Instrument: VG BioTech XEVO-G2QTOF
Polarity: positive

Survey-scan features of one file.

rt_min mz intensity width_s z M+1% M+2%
9.31 478.288 8.6e2 1 - - -
9.32 219.174 8.5e2 4 - - -
9.32 595.402 4.8e2 3 1 27 -
9.32 293.211 4.1e2 1 - - -
9.32 277.215 4.7e2 2 - - -
9.33 522.344 4.6e2 2 - - -
9.33 219.178 9.4e2 1 - - -
9.33 275.206 4.1e2 1 - - -
9.33 90.507 4.0e2 0 - - -
9.34 293.213 4.2e2 1 - - -
9.34 184.986 5.4e2 4 - - -
9.34 353.270 5.5e2 1 - - -
9.37 353.266 9.5e2 2 - - -
9.37 261.222 5.5e2 2 - - -
9.38 158.963 4.1e2 3 - - -
9.38 139.988 7.2e2 5 - - -
9.38 276.207 3.9e2 3 - - -
9.38 482.324 9.2e2 2 - - -
9.39 186.959 3.9e2 1 - - -
9.39 293.210 4.9e2 1 - - -
9.42 337.278 5.7e2 1 - - -
9.42 184.985 5.0e2 2 - - -
9.42 158.961 3.9e2 3 - - -
9.43 337.273 8.0e2 1 - - -
9.43 343.342 3.9e2 2 1 34 -
9.44 337.280 6.8e2 1 - - -
9.44 327.079 9.1e2 4 - - -
9.45 209.155 4.1e2 1 - - -
9.45 116.073 4.2e2 1 - - -
9.45 349.135 4.0e2 2 - - -
9.45 337.273 7.9e2 1 - - -
9.45 149.097 4.2e2 2 - - -
9.46 343.340 6.1e2 2 - - -
9.46 326.385 4.2e2 1 - - -
9.46 209.151 4.0e2 0 - - -
9.46 315.193 4.1e2 1 - - -
9.46 461.286 4.0e2 3 - - -
9.47 597.417 5.8e2 3 - - -
9.47 327.074 5.1e2 0 - - -
9.47 480.299 4.7e2 3 - - -
9.47 171.101 4.4e2 2 - - -
9.47 257.190 7.1e2 4 - - -
9.47 412.210 6.3e2 1 - - -
9.47 349.130 4.3e2 1 - - -
9.47 209.153 3.8e2 2 - - -
9.47 331.170 4.3e2 2 - - -
9.48 240.100 4.3e2 1 - - -
9.48 452.254 4.2e2 1 - - -
9.48 90.507 4.2e2 1 - - -
9.49 452.241 1.1e3 1 1 19 -
9.49 343.343 4.2e2 1 - - -
9.49 412.205 7.5e2 1 - - -
9.50 641.443 4.5e2 1 - - -
9.50 293.209 9.0e2 2 - - -
9.50 184.074 4.6e2 2 - - -
9.51 276.200 4.5e2 1 - - -
9.51 276.205 6.9e2 3 - - -
9.51 112.022 3.9e2 1 - - -
9.51 479.306 5.0e2 1 - - -
9.52 641.446 8.2e2 3 - - -
9.52 184.986 5.5e2 6 - - -
9.52 412.211 8.1e2 3 - - -
9.53 141.983 4.4e2 2 - - -
9.54 522.353 6.7e2 1 - - -
9.55 275.199 1.2e3 1 - - -
9.56 353.268 7.7e2 1 - - -
9.56 641.437 5.8e2 1 - - -
9.57 261.221 4.9e2 2 - - -
9.57 261.226 4.0e2 2 - - -
9.57 112.019 1.1e3 2 - - -
9.57 641.442 5.0e2 1 - - -
9.58 279.234 4.4e2 3 - - -
9.59 353.267 5.1e2 1 - - -
9.60 356.158 6.5e2 1 - - -
9.60 475.326 5.6e2 1 - - -
9.61 314.284 4.4e2 1 - - -
9.62 332.291 4.7e2 1 - - -
9.62 357.162 4.2e2 1 - - -
9.62 196.064 4.2e2 0 - - -
9.63 475.327 5.0e2 1 - - -
9.64 313.281 7.8e2 1 - - -
9.66 331.281 9.1e2 1 - - -
9.66 520.342 4.3e2 1 - - -
9.67 331.288 6.7e2 1 1 18 -
9.67 90.507 4.0e2 1 - - -
9.71 454.301 6.7e2 1 1 28 -
9.71 313.275 9.1e2 2 - - -
9.71 454.293 6.2e2 1 1 30 -
9.72 335.263 3.9e2 2 - - -
9.72 307.229 6.2e2 3 - - -
9.72 216.184 4.4e2 1 - - -
9.73 454.293 7.1e2 2 - - -
9.73 307.227 6.3e2 3 - - -
9.74 307.234 4.6e2 1 - - -
9.74 223.990 3.9e2 2 - - -
9.75 743.469 4.6e2 1 - - -
9.75 313.273 8.4e2 3 - - -
9.75 215.175 5.6e2 1 - - -
9.76 313.277 7.8e2 1 - - -
9.76 965.552 4.0e2 1 - - -
